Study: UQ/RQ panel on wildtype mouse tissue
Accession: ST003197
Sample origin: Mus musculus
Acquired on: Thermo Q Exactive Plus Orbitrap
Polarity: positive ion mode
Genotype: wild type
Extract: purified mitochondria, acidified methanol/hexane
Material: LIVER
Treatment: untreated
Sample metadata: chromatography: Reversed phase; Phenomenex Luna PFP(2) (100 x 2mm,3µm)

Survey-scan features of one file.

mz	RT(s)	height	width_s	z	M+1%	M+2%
665.7	584	1.4e4	2	-	-	-
629.8	584	1.4e4	1	-	-	-
803.6	584	1.3e4	2	-	-	-
671.8	584	1.3e4	2	-	-	-
618.8	584	1.3e4	3	-	-	-
948.6	584	1.3e4	1	-	-	-
656.7	584	1.3e4	2	-	-	-
693.7	584	1.9e4	2	-	-	-
715.7	584	1.7e4	2	-	-	-
617.8	584	1.6e4	0	1	56	-
844.6	584	1.6e4	2	1	78	-
675.7	584	1.6e4	2	-	-	-
847.6	584	1.6e4	3	-	-	-
684.7	584	1.4e4	2	-	-	-
739.6	584	1.3e4	2	-	-	-
683.7	584	1.3e4	2	-	-	-
779.6	584	1.3e4	2	-	-	-
824.6	584	1.3e4	2	-	-	-
841.7	584	1.8e4	3	1	74	-
921.7	584	1.7e4	2	-	-	-
604.8	584	1.6e4	2	-	-	-
826.6	584	1.5e4	2	-	-	-
605.5	584	1.4e4	2	-	-	-
644.5	584	1.4e4	5	-	-	-
857.6	584	1.3e4	2	-	-	-
607.8	584	1.8e4	1	-	-	-
661.7	584	1.7e4	2	-	-	-
843.6	584	1.5e4	3	-	-	-
639.7	584	1.5e4	1	-	-	-
626.9	584	1.4e4	1	-	-	-
822.6	584	1.4e4	2	-	-	-
634.8	584	1.4e4	1	-	-	-
858.6	584	1.3e4	1	-	-	-
929.8	584	4.4e4	2	-	-	-
834.6	584	3.0e4	2	-	-	-
617.8	584	1.5e4	1	-	-	-
728.7	584	1.4e4	2	1	73	-
846.6	584	1.4e4	3	-	-	-
670.8	584	1.3e4	2	-	-	-
709.6	585	1.7e4	2	-	-	-
